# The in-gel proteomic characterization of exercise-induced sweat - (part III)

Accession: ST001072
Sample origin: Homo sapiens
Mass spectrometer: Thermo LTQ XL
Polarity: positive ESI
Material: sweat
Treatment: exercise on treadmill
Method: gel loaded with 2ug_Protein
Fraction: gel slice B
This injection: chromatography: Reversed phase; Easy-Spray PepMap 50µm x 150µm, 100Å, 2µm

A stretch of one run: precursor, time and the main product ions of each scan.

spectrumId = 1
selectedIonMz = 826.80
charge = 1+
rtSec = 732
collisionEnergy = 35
Product m/z    abundance [%]
=============================
544.88         5.0
561.03         5.6
596.91         2.6
689.84         17.2
690.93         100.0
707.50         3.5
708.25         9.1
708.94         2.5
711.47         2.9
712.08         4.2
712.91         10.1
732.77         17.7
808.51         4.2
END

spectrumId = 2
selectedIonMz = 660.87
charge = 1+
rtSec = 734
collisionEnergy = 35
Product m/z    abundance [%]
=============================
337.08         2.6
424.82         3.1
472.72         2.3
523.73         25.3
524.44         4.4
525.04         25.5
528.80         46.8
541.56         2.5
545.04         5.0
546.06         33.9
546.91         100.0
564.04         6.3
564.83         7.1
565.82         14.0
566.89         43.1
575.71         2.8
584.06         3.8
594.68         3.6
603.81         2.6
615.73         3.0
619.67         3.2
625.03         7.7
639.97         3.4
641.00         2.3
641.73         11.9
642.88         75.8
643.88         10.4
660.96         13.2
END

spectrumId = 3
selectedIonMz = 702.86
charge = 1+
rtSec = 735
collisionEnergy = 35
Product m/z    abundance [%]
=============================
294.94         64.2
430.89         100.0
472.87         3.1
566.06         6.3
566.94         21.3
571.05         3.6
572.09         2.6
587.99         10.1
588.84         65.6
607.03         2.5
608.90         13.4
626.68         2.7
657.17         2.0
684.78         45.4
685.68         5.9
END

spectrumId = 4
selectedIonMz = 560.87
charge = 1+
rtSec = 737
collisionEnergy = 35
Product m/z    abundance [%]
=============================
158.83         24.5
373.07         2.6
424.14         10.0
424.90         73.8
445.72         9.2
446.86         45.5
464.83         4.2
466.07         8.2
466.93         100.0
483.99         3.8
484.83         4.0
502.25         2.2
503.16         2.6
516.08         3.8
519.99         3.4
541.70         23.2
542.88         60.4
543.71         2.6
550.61         2.2
560.72         16.8
END

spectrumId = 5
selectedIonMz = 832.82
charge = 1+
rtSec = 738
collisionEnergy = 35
Product m/z    abundance [%]
=============================
424.91         11.7
431.03         6.4
560.94         14.3
696.21         19.0
696.89         100.0
718.78         6.7
738.71         22.8
814.75         4.8
END

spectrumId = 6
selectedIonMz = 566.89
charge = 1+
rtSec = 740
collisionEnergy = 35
Product m/z    abundance [%]
=============================
430.89         100.0
452.17         2.7
452.87         17.2
472.45         3.2
473.15         3.1
548.03         4.1
548.85         12.2
566.58         2.7
END

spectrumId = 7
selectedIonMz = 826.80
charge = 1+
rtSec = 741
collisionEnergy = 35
Product m/z    abundance [%]
=============================
544.92         6.6
560.93         4.7
689.96         13.9
690.84         100.0
707.82         8.8
708.52         3.6
711.77         4.1
712.84         4.9
732.11         4.0
732.79         15.3
808.78         5.0
END

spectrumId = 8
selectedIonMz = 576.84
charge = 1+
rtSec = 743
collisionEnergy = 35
Product m/z    abundance [%]
=============================
221.11         14.4
266.84         5.4
280.96         15.7
330.98         5.4
355.10         16.2
415.11         14.4
440.04         13.3
441.02         16.4
461.34         15.4
462.06         17.8
463.00         55.2
475.82         4.9
479.59         8.7
480.71         18.6
481.79         17.1
482.97         100.0
489.04         19.0
500.55         18.6
531.06         12.7
535.87         7.1
557.23         5.0
558.13         23.2
558.98         88.4
559.99         24.9
565.48         6.5
567.35         4.6
575.03         12.1
576.64         6.7
END

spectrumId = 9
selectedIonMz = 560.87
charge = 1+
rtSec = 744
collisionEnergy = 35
Product m/z    abundance [%]
=============================
158.95         25.3
373.02         2.5
424.86         100.0
442.50         2.2
445.78         8.3
446.91         38.4
464.04         3.8
464.89         3.6
465.94         9.4
466.89         96.8
483.03         2.7
484.42         4.9
516.14         3.6
520.09         2.5
523.06         2.0
541.83         38.4
542.81         39.2
543.76         4.3
561.00         10.2
END

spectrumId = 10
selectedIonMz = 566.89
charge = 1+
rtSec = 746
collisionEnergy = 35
Product m/z    abundance [%]
=============================
430.85         100.0
452.28         5.7
452.98         17.5
472.79         7.2
547.87         2.3
548.86         16.5
566.87         3.6
END

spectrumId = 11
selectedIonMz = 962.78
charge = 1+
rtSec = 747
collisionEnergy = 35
Product m/z    abundance [%]
=============================
560.92         2.3
690.71         2.8
826.77         100.0
848.71         4.9
868.73         3.1
END

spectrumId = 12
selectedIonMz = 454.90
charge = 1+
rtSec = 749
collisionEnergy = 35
Product m/z    abundance [%]
=============================
266.84         2.1
273.20         4.0
310.25         2.3
317.92         10.0
318.94         38.6
340.93         18.6
358.87         8.2
360.88         41.1
364.02         9.3
377.38         6.5
399.12         7.6
411.16         3.0
416.93         4.6
418.37         8.2
433.28         2.1
434.44         7.2
435.32         9.3
436.25         22.3
436.90         100.0
437.99         15.7
454.76         11.6
END

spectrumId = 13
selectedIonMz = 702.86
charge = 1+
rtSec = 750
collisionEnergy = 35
Product m/z    abundance [%]
=============================
294.91         76.9
392.94         2.1
409.11         3.5
431.00         100.0
472.86         2.8
544.26         2.2
566.25         12.7
567.00         32.4
570.94         5.8
584.83         2.2
588.78         87.2
589.59         2.3
606.20         3.5
606.86         6.3
607.92         3.2
608.92         18.8
625.77         2.9
626.61         5.1
643.75         2.3
666.93         2.4
684.77         68.2
702.84         5.6
END

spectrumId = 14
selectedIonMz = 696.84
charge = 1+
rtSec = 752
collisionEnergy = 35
Product m/z    abundance [%]
=============================
560.95         100.0
582.96         2.7
END

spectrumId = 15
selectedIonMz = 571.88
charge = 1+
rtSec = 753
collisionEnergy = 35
Product m/z    abundance [%]
=============================
301.19         3.2
345.28         2.7
436.98         29.0
441.10         3.4
457.39         4.5
458.27         10.2
459.08         61.8
475.99         2.8
476.96         5.8
477.78         7.1
478.94         29.6
485.17         3.0
495.76         2.8
496.64         8.9
500.94         3.0
513.13         2.4
531.90         2.4
537.07         2.4
538.09         2.3
553.20         9.3
554.20         18.6
554.91         100.0
555.75         16.1
572.09         8.6
END

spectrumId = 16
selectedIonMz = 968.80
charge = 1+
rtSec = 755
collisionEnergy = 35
Product m/z    abundance [%]
=============================
560.94         71.8
674.77         2.8
696.85         58.3
832.62         100.0
853.65         3.0
854.67         23.2
874.66         2.4
950.29         3.9
950.99         3.8
END

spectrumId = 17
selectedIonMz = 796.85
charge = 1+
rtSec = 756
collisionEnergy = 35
Product m/z    abundance [%]
=============================
294.90         28.5
430.83         2.7
524.89         30.9
608.14         2.9
659.18         2.3
660.23         32.0
660.86         100.0
664.58         16.6
682.09         16.5
682.91         48.8
699.61         3.6
700.81         11.9
701.62         4.6
702.76         13.5
723.20         2.2
750.99         2.4
760.85         6.8
778.18         5.3
778.85         21.2
779.80         3.3
797.00         2.3
END

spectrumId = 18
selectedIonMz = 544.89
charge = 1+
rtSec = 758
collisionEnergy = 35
Product m/z    abundance [%]
=============================
159.00         19.7
409.09         2.4
430.79         100.0
448.22         2.2
450.87         25.6
468.81         6.7
503.07         2.0
525.88         8.0
526.89         43.1
527.96         2.7
END

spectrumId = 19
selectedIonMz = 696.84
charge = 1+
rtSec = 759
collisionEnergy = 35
Product m/z    abundance [%]
=============================
560.42         10.0
561.05         100.0
582.79         3.8
602.68         2.4
678.83         2.1
END

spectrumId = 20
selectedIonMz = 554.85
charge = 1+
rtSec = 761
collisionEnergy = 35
Product m/z    abundance [%]
=============================
158.93         2.7
367.28         2.1
384.41         2.2
417.98         3.8
418.98         14.8
422.98         2.1
439.85         4.7
440.99         25.0
457.80         2.2
460.36         15.1
461.03         100.0
476.88         2.9
477.93         17.9
478.78         11.5
517.00         2.4
519.03         2.3
534.73         2.4
535.85         20.3
536.85         22.9
537.92         5.5
554.96         6.0
END

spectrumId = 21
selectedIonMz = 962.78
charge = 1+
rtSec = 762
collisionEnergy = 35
Product m/z    abundance [%]
=============================
560.84         2.3
690.88         2.5
826.72         100.0
848.72         5.1
868.92         3.3
944.64         2.2
END

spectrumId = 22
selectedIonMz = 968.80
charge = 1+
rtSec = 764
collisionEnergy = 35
Product m/z    abundance [%]
=============================
560.94         59.9
696.84         46.8
832.66         100.0
854.63         18.2
874.49         3.0
950.73         7.9
END

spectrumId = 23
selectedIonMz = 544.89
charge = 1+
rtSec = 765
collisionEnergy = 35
Product m/z    abundance [%]
=============================
159.00         24.1
407.86         2.3
430.14         5.4
430.85         100.0
448.85         2.2
450.09         4.6
451.00         19.5
468.82         4.2
508.84         4.3
525.67         9.8
526.83         37.3
527.93         2.9
544.79         3.0
END

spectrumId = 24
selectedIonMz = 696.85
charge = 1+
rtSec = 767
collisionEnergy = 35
Product m/z    abundance [%]
=============================
560.83         100.0
582.98         3.7
602.97         2.2
678.86         2.3
END

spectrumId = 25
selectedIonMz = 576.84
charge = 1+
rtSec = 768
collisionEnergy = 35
Product m/z    abundance [%]
=============================
221.10         6.4
281.28         9.7
354.97         9.8
368.26         5.6
415.21         5.4
439.94         14.8
440.92         25.3
449.24         6.9
460.69         9.3
462.03         37.8
462.95         61.8
463.71         8.1
479.86         14.7
480.99         9.1
482.11         29.4
482.96         51.8
488.96         9.7
489.78         4.8
499.99         5.5
519.01         4.8
538.96         4.0
546.11         5.6
557.13         3.8
558.11         38.4
558.86         100.0
559.92         18.5
566.50         3.9
576.77         5.3
END

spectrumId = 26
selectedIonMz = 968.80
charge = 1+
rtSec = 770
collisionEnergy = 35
Product m/z    abundance [%]
=============================
560.87         76.6
674.97         3.5
696.81         56.5
832.16         18.9
832.88         100.0
853.69         3.6
854.79         23.6
872.85         3.2
874.97         8.1
950.56         5.1
END

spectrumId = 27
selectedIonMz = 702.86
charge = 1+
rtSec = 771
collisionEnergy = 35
Product m/z    abundance [%]
=============================
294.90         82.2
408.78         2.2
422.49         2.3
430.86         100.0
453.04         2.6
564.72         3.2
566.17         19.3
566.97         40.5
571.05         6.1
587.35         2.4
588.33         7.7
589.00         67.9
606.79         7.8
608.79         25.2
625.38         2.1
626.80         3.4
666.54         3.5
684.18         7.0
684.83         64.8
703.03         2.8
END

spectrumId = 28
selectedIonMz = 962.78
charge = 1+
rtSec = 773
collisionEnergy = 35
Product m/z    abundance [%]
=============================
560.85         2.3
826.16         6.1
826.80         100.0
848.76         3.4
868.92         5.0
END

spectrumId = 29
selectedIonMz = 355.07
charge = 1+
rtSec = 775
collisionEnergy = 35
Product m/z    abundance [%]
=============================
267.01         100.0
284.89         13.0
339.09         3.9
END

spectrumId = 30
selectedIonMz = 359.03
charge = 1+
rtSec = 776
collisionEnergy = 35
Product m/z    abundance [%]
=============================
222.91         2.0
264.85         3.1
268.02         9.2
268.96         18.1
269.96         25.7
271.05         8.0
286.30         2.8
287.31         2.3
288.08         2.1
322.72         2.2
327.05         13.4
341.00         100.0
342.19         3.8
342.94         4.4
358.95         5.2
END

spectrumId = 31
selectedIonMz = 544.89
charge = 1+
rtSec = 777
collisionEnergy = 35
Product m/z    abundance [%]
=============================
159.01         16.1
407.93         3.5
409.00         4.4
430.97         100.0
450.06         3.4
450.85         17.2
469.00         3.3
509.03         3.0
525.82         8.3
526.89         32.1
527.89         4.1
544.94         2.9
END

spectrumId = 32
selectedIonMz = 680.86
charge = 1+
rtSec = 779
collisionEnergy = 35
Product m/z    abundance [%]
=============================
430.98         3.8
492.95         2.6
544.92         100.0
566.14         7.6
566.88         27.2
586.11         4.8
586.90         25.1
661.73         3.0
662.80         16.4
680.70         6.2
END

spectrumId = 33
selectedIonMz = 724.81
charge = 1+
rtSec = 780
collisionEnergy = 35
Product m/z    abundance [%]
=============================
430.96         86.1
431.97         4.1
452.86         5.2
574.44         3.9
575.11         4.2
588.01         30.0
588.92         63.2
591.86         3.4
592.82         3.1
606.83         4.1
609.81         100.0
610.92         94.3
625.92         4.5
626.97         3.8
628.11         9.1
628.94         11.7
630.76         25.1
648.96         5.4
670.99         6.2
678.66         5.5
680.64         4.6
687.85         4.1
688.86         6.5
692.71         4.2
705.71         16.2
706.88         60.5
708.05         13.3
724.42         5.6
END

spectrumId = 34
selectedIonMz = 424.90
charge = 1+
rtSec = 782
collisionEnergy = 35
Product m/z    abundance [%]
=============================
158.88         100.0
310.89         3.2
330.93         15.7
348.72         2.2
405.92         5.1
406.85         7.7
END

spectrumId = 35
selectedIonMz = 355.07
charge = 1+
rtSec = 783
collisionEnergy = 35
Product m/z    abundance [%]
=============================
267.01         100.0
284.92         14.6
339.07         4.3
END

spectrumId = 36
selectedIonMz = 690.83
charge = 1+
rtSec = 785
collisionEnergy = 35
Product m/z    abundance [%]
=============================
424.90         2.2
460.90         2.3
503.05         2.1
520.73         2.2
553.90         4.7
554.91         26.3
560.95         3.1
572.04         8.0
575.09         2.4
576.11         12.6
576.95         16.3
593.95         4.1
594.60         2.2
596.42         27.5
597.07         100.0
614.07         6.4
614.71         5.5
646.95         2.7
654.25         4.3
670.74         2.4
671.88         13.5
672.82         20.7
673.66         2.2
END

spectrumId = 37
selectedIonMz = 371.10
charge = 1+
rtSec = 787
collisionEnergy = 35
Product m/z    abundance [%]
=============================
129.07         2.0
147.12         2.4
259.02         2.6
352.88         9.3
355.04         100.0
END

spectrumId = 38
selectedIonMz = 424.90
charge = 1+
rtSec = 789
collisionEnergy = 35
Product m/z    abundance [%]
=============================
158.91         100.0
310.95         4.6
330.91         13.4
406.09         5.3
406.96         8.5
END

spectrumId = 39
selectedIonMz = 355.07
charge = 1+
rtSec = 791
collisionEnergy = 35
Product m/z    abundance [%]
=============================
266.99         100.0
269.05         2.3
284.89         13.8
339.14         4.6
END

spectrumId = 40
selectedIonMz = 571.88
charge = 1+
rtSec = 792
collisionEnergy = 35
Product m/z    abundance [%]
=============================
300.97         2.5
382.75         3.2
435.89         5.0
436.97         26.7
440.81         4.0
454.85         2.2
457.86         18.1
458.94         97.1
474.83         2.2
477.04         6.6
477.87         3.6
478.91         23.8
496.69         5.8
512.13         5.1
514.99         3.8
526.98         3.0
528.33         2.8
529.03         5.8
531.16         4.3
531.88         2.2
536.92         7.1
540.49         2.4
541.78         2.5
553.07         6.3
554.10         21.5
554.89         100.0
555.89         18.5
572.04         15.4
END

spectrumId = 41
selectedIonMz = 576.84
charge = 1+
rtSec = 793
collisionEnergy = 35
Product m/z    abundance [%]
=============================
221.15         15.9
281.02         4.2
294.95         6.3
355.17         14.9
375.21         2.7
415.20         7.3
419.03         3.1
441.07         26.5
443.83         4.5
444.95         3.7
460.75         9.9
461.90         29.7
462.90         79.3
479.82         7.9
480.73         23.1
481.62         10.3
482.80         71.2
488.99         4.6
500.43         5.6
512.05         3.9
515.56         3.0
530.76         4.2
531.68         2.8
557.90         31.1
558.90         100.0
559.93         17.2
574.08         3.6
576.78         11.2
END

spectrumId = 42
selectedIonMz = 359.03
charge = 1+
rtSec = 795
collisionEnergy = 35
Product m/z    abundance [%]
=============================
264.92         2.4
268.09         7.0
269.04         19.5
269.98         22.4
271.07         10.7
287.01         2.5
287.78         4.0
326.95         8.7
339.03         2.3
341.02         100.0
342.01         3.3
342.93         3.3
358.74         6.3
END

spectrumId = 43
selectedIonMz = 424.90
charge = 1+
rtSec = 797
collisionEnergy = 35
Product m/z    abundance [%]
=============================
158.94         100.0
311.04         2.8
330.88         13.9
348.90         2.6
406.00         4.1
406.93         10.5
END

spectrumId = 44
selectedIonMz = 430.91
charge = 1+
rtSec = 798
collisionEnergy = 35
Product m/z    abundance [%]
=============================
158.88         100.0
294.83         18.4
317.02         7.9
318.88         4.5
321.04         8.5
336.15         2.1
336.94         10.1
341.05         19.4
342.07         56.2
343.05         31.8
359.39         7.4
411.97         4.0
412.93         7.8
END

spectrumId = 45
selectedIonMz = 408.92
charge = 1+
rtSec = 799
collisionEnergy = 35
Product m/z    abundance [%]
=============================
158.96         28.6
293.94         3.3
294.97         100.0
312.09         3.9
312.88         7.0
314.29         4.1
314.93         17.0
332.75         3.3
364.99         2.2
367.77         3.2
373.09         2.7
389.11         2.8
389.95         11.2
390.87         55.3
391.96         5.1
408.80         6.0
END

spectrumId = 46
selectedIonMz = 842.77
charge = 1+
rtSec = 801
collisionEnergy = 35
Product m/z    abundance [%]
=============================
425.24         2.0
560.85         100.0
561.69         4.5
569.97         3.8
672.97         4.4
692.85         2.5
703.94         2.7
705.57         27.6
706.69         27.6
709.80         5.6
727.82         29.9
728.88         35.5
729.91         2.9
745.25         7.0
747.03         6.1
748.69         15.9
806.63         3.0
808.20         2.6
823.79         26.2
824.77         25.4
825.63         2.5
END

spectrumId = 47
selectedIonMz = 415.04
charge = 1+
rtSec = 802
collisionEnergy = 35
Product m/z    abundance [%]
=============================
300.88         12.9
320.87         3.9
326.98         100.0
344.60         10.6
396.82         10.9
399.03         3.8
END

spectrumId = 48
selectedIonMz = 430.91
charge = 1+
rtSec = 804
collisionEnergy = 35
Product m/z    abundance [%]
=============================
158.88         100.0
294.86         17.4
315.93         2.0
316.99         9.2
318.98         4.5
320.91         7.3
336.35         2.6
337.00         12.6
341.13         18.3
342.09         49.8
343.08         29.3
358.29         2.3
359.47         4.7
360.54         2.7
411.93         3.3
412.91         10.8
END

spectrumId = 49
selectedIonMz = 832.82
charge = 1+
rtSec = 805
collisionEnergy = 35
Product m/z    abundance [%]
=============================
425.01         8.4
430.95         5.5
561.02         12.4
696.70         100.0
717.73         2.4
718.90         9.9
738.80         17.7
814.28         2.8
814.94         2.2
END

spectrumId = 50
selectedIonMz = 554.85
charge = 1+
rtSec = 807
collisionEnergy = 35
Product m/z    abundance [%]
=============================
159.08         6.7
261.06         3.6
267.13         3.5
366.91         4.6
396.16         4.1
418.11         6.6
418.94         24.4
425.01         10.3
439.92         12.6
441.04         40.6
457.51         4.0
458.42         9.7
460.45         56.9
461.06         100.0
469.09         3.5
477.81         22.8
478.59         14.7
486.33         8.6
507.75         4.8
510.97         5.0
512.55         9.3
518.97         10.0
534.79         8.8
535.73         21.7
536.92         80.0
537.79         10.0
546.14         6.3
554.96         7.2
END

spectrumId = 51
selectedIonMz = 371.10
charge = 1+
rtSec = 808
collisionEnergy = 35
Product m/z    abundance [%]
=============================
128.86         2.4
146.94         2.3
258.90         2.4
276.89         2.3
282.06         2.7
352.89         8.1
355.06         100.0
END
